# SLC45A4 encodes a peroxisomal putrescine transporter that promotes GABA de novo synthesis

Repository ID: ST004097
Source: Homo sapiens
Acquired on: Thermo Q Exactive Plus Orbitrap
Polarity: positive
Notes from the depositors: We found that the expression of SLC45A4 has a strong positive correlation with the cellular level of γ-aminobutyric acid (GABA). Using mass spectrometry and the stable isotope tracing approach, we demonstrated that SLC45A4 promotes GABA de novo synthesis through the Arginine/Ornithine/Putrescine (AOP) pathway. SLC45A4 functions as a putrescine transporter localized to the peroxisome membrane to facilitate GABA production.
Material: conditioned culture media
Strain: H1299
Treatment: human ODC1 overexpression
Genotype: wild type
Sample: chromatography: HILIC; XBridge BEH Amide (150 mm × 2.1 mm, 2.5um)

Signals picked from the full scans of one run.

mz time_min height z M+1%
614.939 1.32 7.5e5 1 23
576.911 1.32 3.7e5 1 18
697.454 1.32 3.3e5 2 75
675.441 1.32 3.3e5 2 70
719.467 1.33 3.1e5 2 78
496.340 1.35 3.2e5 1 33
672.410 1.36 3.1e5 1 27
650.397 1.37 3.5e5 2 60
606.370 1.41 3.8e5 2 63
628.383 1.41 3.7e5 - -
584.357 1.41 3.6e5 2 67
176.140 1.41 7.5e5 1 10
160.076 1.41 3.7e5 - -
562.344 1.41 3.7e5 2 51
165.051 1.42 3.4e6 1 12
150.179 1.42 7.4e5 - -
129.139 1.42 5.9e5 1 8
540.331 1.42 3.3e5 2 46
146.165 1.42 1.1e7 1 8
181.029 1.42 9.7e6 - -
118.087 1.42 5.9e6 1 6
152.203 1.42 2.9e6 1 4
151.197 1.42 8.0e5 - -
203.223 1.42 4.5e5 1 11
222.005 1.43 9.9e5 1 7
206.078 1.44 4.1e5 - -
222.055 1.45 1.4e6 - -
175.001 1.45 1.1e6 1 5
182.032 1.45 6.6e5 - -
194.118 1.45 3.5e5 - -
199.039 1.45 3.0e5 - -
200.023 1.46 2.0e6 1 8
140.002 1.46 1.6e6 - -
184.046 1.46 4.0e5 - -
241.050 1.46 1.8e6 1 10
225.072 1.46 5.4e5 1 13
176.997 1.46 4.7e5 - -
388.255 1.46 3.4e5 1 20
217.105 1.47 5.9e5 - -
104.993 1.48 7.6e5 - -
214.988 1.65 5.8e5 - -
593.938 1.76 7.1e5 1 17
567.942 1.76 6.4e5 1 14
573.912 1.76 5.0e5 - -
574.913 1.76 4.1e5 1 22
554.906 1.77 6.2e7 1 20
571.933 1.77 5.2e7 1 21
537.879 1.77 1.7e7 1 19
578.906 1.77 1.4e7 1 22
552.911 1.77 1.2e7 1 17
569.937 1.77 9.6e6 1 17
614.939 1.77 4.5e6 1 21
597.912 1.77 4.3e6 1 21
595.934 1.77 3.5e6 1 20
535.884 1.77 3.1e6 1 16
588.959 1.77 2.6e6 1 21
576.911 1.77 2.6e6 1 19
619.882 1.77 1.7e6 1 23
550.915 1.77 7.3e5 1 17
540.891 1.77 5.8e5 1 18
586.963 1.77 5.1e5 - -
478.861 1.77 5.1e5 1 23
591.887 1.77 4.0e5 1 20
617.887 1.77 3.6e5 1 17
512.896 1.77 3.5e5 1 21
556.886 1.77 3.3e5 - -
495.869 1.77 3.2e5 1 19
591.938 1.77 3.2e5 - -
612.941 1.77 6.7e5 1 44
577.872 1.77 3.4e5 - -
378.249 1.91 4.4e6 1 22
360.181 1.91 8.3e5 1 23
208.170 1.91 5.7e5 1 14
554.906 1.92 5.5e7 1 20
571.933 1.92 3.4e7 1 20
578.906 1.92 1.8e7 1 22
537.879 1.92 1.7e7 1 19
552.911 1.92 1.0e7 1 16
569.937 1.92 6.4e6 1 19
597.912 1.92 4.5e6 1 21
576.911 1.92 3.3e6 1 19
535.884 1.92 3.3e6 1 16
595.934 1.92 3.3e6 1 22
614.939 1.92 3.3e6 1 19
588.959 1.92 1.3e6 1 17
619.882 1.92 1.1e6 1 25
550.915 1.92 6.8e5 1 14
593.938 1.92 6.6e5 1 17
612.942 1.92 5.5e5 1 38
540.891 1.92 4.7e5 1 18
478.861 1.92 4.5e5 1 20
567.942 1.92 4.2e5 1 19
574.913 1.92 4.1e5 1 25
657.945 1.92 3.6e5 1 20
512.896 1.92 3.4e5 1 20
495.869 1.92 3.3e5 1 18
577.872 1.92 3.2e5 - -
573.912 1.92 3.2e5 - -
361.222 1.92 2.8e6 - -
294.155 1.92 4.3e5 - -
343.154 1.93 6.1e5 - -
277.128 1.93 6.0e5 - -
383.204 1.94 1.0e6 - -
251.186 1.94 5.6e5 1 15
362.226 1.94 5.4e5 1 19
225.052 1.94 4.4e5 1 14
288.290 1.94 4.1e5 1 20
406.280 1.94 3.2e5 - -
227.068 1.95 3.9e5 1 11
114.092 1.95 8.4e5 1 7
193.144 1.95 8.0e5 1 11
242.079 1.95 5.9e5 - -
244.094 1.95 5.2e5 - -
274.274 1.95 3.2e5 - -
117.103 1.96 3.3e5 - -
210.170 1.96 3.1e5 - -
204.052 1.97 3.0e5 - -
219.134 1.98 4.3e5 - -
203.068 1.98 5.9e5 1 8
263.160 1.98 5.3e5 - -
193.002 1.98 3.8e5 - -
244.264 1.99 3.9e5 1 20
310.201 1.99 7.7e5 1 30
156.139 1.99 3.1e5 - -
309.127 2.00 1.0e7 1 16
169.134 2.00 2.7e6 1 10
123.056 2.00 2.5e6 1 7
130.159 2.00 9.9e5 1 9
496.340 2.00 7.0e5 1 29
564.360 2.00 5.2e5 1 26
524.372 2.00 4.5e5 1 28
205.147 2.00 3.8e5 - -
307.187 2.00 3.7e5 - -
516.302 2.00 3.1e5 1 25
300.202 2.00 1.8e6 1 12
256.176 2.00 1.6e6 1 11
239.149 2.00 1.5e6 1 10
344.228 2.00 1.4e6 1 15
388.254 2.00 1.1e6 1 16
432.281 2.00 8.5e5 1 21
476.307 2.00 7.4e5 1 23
520.333 2.00 6.6e5 1 23
212.149 2.00 6.3e5 1 8
367.180 2.00 5.9e5 1 19
608.386 2.00 4.2e5 - -
230.079 2.00 3.9e5 - -
560.328 2.00 3.4e5 1 27
522.356 2.00 3.3e5 1 28
604.354 2.00 3.3e5 1 28
648.381 2.00 2.9e5 1 31
195.123 2.01 3.1e6 1 9
331.109 2.01 7.5e5 1 17
202.084 2.01 4.9e5 - -
283.175 2.01 3.4e5 - -
217.105 2.03 5.9e5 1 10
554.906 2.03 1.2e7 1 19
537.879 2.03 3.6e6 1 18
578.906 2.03 3.3e6 1 22
535.884 2.03 6.6e5 1 17
124.087 2.03 4.3e5 - -
571.933 2.04 8.0e6 1 20
552.911 2.04 2.3e6 1 18
569.937 2.04 1.5e6 1 17
597.912 2.04 1.1e6 1 22
614.939 2.04 9.9e5 1 22
576.911 2.04 6.4e5 - -
595.934 2.04 4.9e5 1 20
619.882 2.04 3.3e5 - -
202.180 2.05 7.5e5 1 14
173.079 2.06 5.2e5 - -
146.165 2.07 1.1e6 1 8
200.023 2.17 3.8e5 - -
241.050 2.25 3.6e5 - -
606.370 2.25 3.4e5 2 48
170.081 2.34 6.0e6 1 9
152.071 2.34 3.3e5 - -
598.915 2.47 4.0e5 - -
612.941 2.73 3.1e5 - -
137.046 2.79 3.9e5 - -
535.884 2.87 1.0e6 1 17
554.906 2.88 2.0e7 1 20
571.933 2.88 1.6e7 1 20
537.879 2.88 5.6e6 1 19
578.906 2.88 4.5e6 1 21
552.911 2.88 3.9e6 1 16
569.937 2.88 2.9e6 1 16
614.939 2.88 1.8e6 1 21
597.912 2.88 1.7e6 - -
595.934 2.88 9.1e5 1 21
576.911 2.88 8.6e5 - -
588.959 2.88 7.2e5 - -
619.882 2.88 6.0e5 - -
214.988 2.88 4.1e5 - -
550.915 2.88 3.1e5 1 16
175.001 2.95 5.5e5 - -
240.028 3.03 3.1e5 - -
715.064 3.22 7.9e5 1 10
709.073 3.22 4.3e5 - -
713.067 3.25 9.9e5 1 13
711.070 3.25 8.2e5 - -
717.061 3.25 4.3e5 - -
186.062 3.37 6.1e5 - -
112.051 3.37 1.0e6 1 4
204.052 3.37 3.8e5 - -
231.063 3.41 5.0e5 1 11
89.035 3.42 9.6e5 - -
154.073 3.44 8.5e5 1 7
122.082 3.44 7.1e5 1 5
159.092 3.49 3.0e5 - -
205.097 3.51 8.8e5 1 13
188.071 3.52 3.0e5 - -
173.079 3.53 5.6e5 - -
215.126 3.53 3.2e5 - -
115.087 3.70 4.6e5 - -
166.087 3.71 5.8e6 1 11
120.081 3.71 1.2e6 1 10
554.906 3.80 3.1e7 - -
571.933 3.80 2.3e7 - -
578.906 3.80 7.4e6 1 23
569.937 3.80 4.4e6 1 18
576.911 3.80 1.4e6 1 22
595.933 3.80 1.4e6 1 22
612.942 3.80 4.8e5 1 32
550.915 3.80 4.1e5 1 16
539.883 3.80 3.8e5 - -
593.938 3.80 3.1e5 1 24
573.936 3.81 1.2e6 1 15
240.028 3.82 3.5e5 - -
199.001 3.83 9.4e6 - -
202.994 3.83 5.3e5 - -
104.993 3.85 4.2e5 - -
157.975 3.85 3.4e5 - -
200.997 3.94 3.6e6 - -
200.005 3.94 6.6e5 - -
214.988 3.94 5.1e5 - -
139.988 3.94 4.2e5 - -
537.879 3.94 8.9e6 1 19
555.908 3.94 6.1e6 1 23
552.911 3.94 5.9e6 1 17
572.935 3.94 4.8e6 - -
597.912 3.94 3.1e6 1 23
614.939 3.94 2.9e6 1 21
535.884 3.94 1.7e6 1 16
595.934 3.94 1.4e6 1 22
588.959 3.94 1.0e6 1 20
619.882 3.94 9.9e5 1 23
175.001 3.94 5.8e5 - -
580.910 3.94 4.1e5 - -
593.938 3.94 3.2e5 - -
478.860 3.94 2.9e5 1 21
86.097 4.00 2.5e6 - -
132.102 4.01 1.6e7 - -
133.105 4.03 1.1e6 1 7
419.276 4.04 1.1e6 - -
88.051 4.05 5.0e6 1 2
600.923 4.16 1.1e6 1 19
583.896 4.16 1.0e6 1 18
540.890 4.16 2.6e6 1 17
557.917 4.16 2.1e6 1 17
564.890 4.16 6.7e5 1 23
538.897 4.16 3.2e5 - -
578.906 4.24 1.8e6 1 23
540.890 4.24 2.7e6 1 16
557.917 4.24 2.1e6 1 18
597.912 4.24 1.4e6 - -
614.939 4.24 1.3e6 1 18
569.937 4.24 1.2e6 - -
572.935 4.24 1.2e6 1 24
583.896 4.24 1.1e6 1 17
564.890 4.24 7.1e5 - -
586.907 4.24 4.4e5 - -
538.896 4.24 3.8e5 1 22
556.909 4.24 3.2e5 - -
600.923 4.25 1.1e6 1 22
576.911 4.26 3.5e5 - -
104.107 4.26 5.2e7 1 0
105.111 4.26 2.9e6 1 2
523.863 4.26 5.7e5 - -
114.103 4.27 3.0e5 - -
299.110 4.29 4.1e5 - -
365.136 4.31 5.5e5 1 25
337.105 4.31 4.9e5 - -
383.204 4.35 3.3e6 - -
261.110 4.35 4.7e5 - -
75.056 4.37 1.2e6 - -
384.208 4.37 6.5e5 - -
569.881 4.41 4.2e5 - -
406.280 4.41 3.2e5 - -
102.067 4.41 3.4e5 - -
492.317 4.44 3.1e5 1 29
526.875 4.44 6.0e5 - -
543.901 4.44 4.9e5 1 21
118.123 4.45 4.7e5 - -
314.181 4.49 3.2e5 - -
239.128 4.49 3.1e5 1 14
146.165 4.50 1.3e6 1 7
152.203 4.50 3.6e5 - -
132.102 4.50 2.3e7 1 7
86.097 4.50 5.4e6 1 6
100.113 4.50 3.9e5 - -
202.084 4.51 3.8e5 - -
149.060 4.51 3.1e5 - -
270.155 4.53 5.8e5 1 12
540.891 4.55 2.1e6 1 18
557.917 4.55 1.7e6 1 17
336.110 4.55 1.6e6 1 7
564.890 4.55 5.9e5 1 22
523.863 4.55 4.0e5 - -
583.896 4.57 4.6e5 1 14
335.106 4.58 9.3e6 - -
600.923 4.58 4.6e5 - -
554.906 4.67 1.2e7 1 19
571.933 4.67 9.6e6 1 19
537.879 4.67 3.4e6 - -
578.906 4.67 2.9e6 1 21
552.911 4.67 2.3e6 1 18
569.937 4.67 1.8e6 1 18
597.913 4.67 1.2e6 - -
614.939 4.67 1.1e6 1 19
535.884 4.67 6.3e5 1 16
576.911 4.67 5.3e5 - -
588.959 4.67 4.0e5 1 16
538.880 4.68 5.3e5 1 29
595.934 4.68 5.0e5 - -
150.059 4.73 3.4e6 1 6
133.032 4.73 4.4e5 - -
209.102 4.73 3.4e5 - -
231.084 4.74 4.7e5 1 11
353.117 4.76 2.3e6 1 16
375.099 4.76 3.2e5 1 16
104.108 4.98 9.2e6 1 5
554.906 5.05 5.5e6 1 19
571.933 5.05 3.8e6 1 19
552.911 5.05 1.1e6 1 17
569.938 5.05 7.2e5 1 19
597.913 5.05 5.3e5 1 21
614.939 5.05 4.8e5 1 24
535.884 5.05 2.9e5 - -
537.879 5.05 1.6e6 1 18
578.906 5.05 1.5e6 1 21
555.909 5.15 9.4e5 - -
597.913 5.15 5.0e5 - -
614.939 5.15 4.0e5 1 27
181.994 5.24 3.9e5 - -
182.081 5.26 2.5e6 1 10
193.002 5.26 3.1e5 - -
388.254 5.30 3.7e5 1 18
217.105 5.32 5.8e5 - -
200.005 5.40 6.2e5 - -
104.993 5.41 4.9e5 - -
173.079 5.41 4.9e5 1 7
181.029 5.45 4.2e6 1 7
165.051 5.45 1.2e6 1 6
222.005 5.45 4.2e5 - -
199.001 5.45 8.8e6 - -
200.997 5.45 3.4e6 - -
222.055 5.45 5.7e5 - -
139.988 5.45 4.2e5 - -
72.082 5.46 3.0e5 - -
118.087 5.48 9.9e6 - -
119.090 5.50 5.4e5 - -
157.134 5.53 3.9e6 - -
114.103 5.57 3.8e5 - -
158.137 5.58 3.4e5 - -
202.994 5.59 5.0e5 - -
122.082 5.60 2.4e6 1 5
157.975 5.64 3.5e5 - -
164.113 5.65 1.7e6 - -
200.023 5.65 7.5e5 - -
140.002 5.65 7.1e5 1 5
419.276 5.65 6.1e5 - -
208.044 5.65 3.0e5 - -
241.050 5.67 6.8e5 - -
117.074 5.69 7.6e5 - -
176.140 5.70 1.1e6 - -
116.071 5.71 1.3e7 - -
265.112 5.72 3.6e6 1 13
122.072 5.74 3.7e5 - -
277.105 5.75 4.7e5 1 12
176.876 5.77 1.2e6 - -
79.990 5.77 5.8e5 - -
136.940 5.77 5.6e6 1 2
94.930 5.77 1.5e6 - -
233.079 5.77 1.1e6 1 9
120.967 5.77 7.9e5 - -
234.917 5.77 5.3e5 - -
218.943 5.77 4.4e5 - -
237.979 5.77 3.1e5 - -
203.223 5.78 2.0e6 - -
399.178 5.78 1.4e6 1 20
189.053 5.78 7.5e5 1 7
160.902 5.78 6.8e5 - -
156.042 5.78 6.4e5 - -
194.855 5.81 2.9e5 - -
152.203 5.84 5.0e6 - -
112.113 5.84 4.8e5 1 10
315.018 5.86 1.3e6 1 8
299.044 5.86 1.0e6 - -
224.018 5.86 7.0e5 1 5
274.039 5.87 5.6e5 - -
